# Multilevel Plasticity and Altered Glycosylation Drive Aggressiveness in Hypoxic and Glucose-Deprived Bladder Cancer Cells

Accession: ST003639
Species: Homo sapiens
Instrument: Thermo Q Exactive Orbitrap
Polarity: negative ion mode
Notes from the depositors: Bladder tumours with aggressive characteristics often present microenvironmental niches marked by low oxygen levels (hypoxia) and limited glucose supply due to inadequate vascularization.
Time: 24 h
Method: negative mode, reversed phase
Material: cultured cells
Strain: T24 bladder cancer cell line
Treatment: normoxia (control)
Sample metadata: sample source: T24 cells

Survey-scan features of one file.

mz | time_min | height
295.906 | 1.79 | 8.9e4
161.925 | 1.81 | 1.7e5
88.039 | 1.81 | 1.4e5
242.917 | 1.81 | 8.3e4
285.910 | 1.83 | 1.2e5
178.916 | 1.83 | 1.1e5
142.868 | 1.83 | 6.8e4
256.894 | 1.83 | 5.9e4
270.913 | 1.83 | 5.0e4
267.911 | 1.85 | 1.5e5
163.941 | 1.85 | 1.3e5
191.862 | 1.85 | 7.4e4
187.792 | 1.85 | 7.3e4
166.891 | 1.85 | 7.0e4
303.913 | 1.85 | 6.6e4
217.099 | 1.85 | 6.0e4
465.821 | 1.85 | 5.8e4
264.874 | 1.85 | 5.6e4
440.817 | 1.85 | 5.4e4
153.912 | 1.85 | 5.1e4
268.875 | 1.87 | 7.6e4
210.868 | 1.87 | 7.0e4
267.922 | 1.87 | 6.4e4
296.831 | 1.87 | 5.4e4
245.115 | 1.89 | 3.5e5
226.928 | 1.89 | 3.4e5
227.104 | 1.89 | 1.5e5
205.936 | 1.89 | 1.4e5
240.856 | 1.89 | 1.3e5
187.930 | 1.89 | 8.4e4
87.044 | 1.89 | 8.0e4
183.848 | 1.89 | 7.7e4
289.887 | 1.89 | 7.2e4
252.830 | 1.89 | 6.6e4
269.937 | 1.89 | 5.4e4
179.936 | 1.92 | 5.1e5
131.034 | 1.92 | 3.5e5
306.860 | 1.92 | 1.1e5
184.934 | 1.92 | 9.6e4
134.914 | 1.92 | 8.8e4
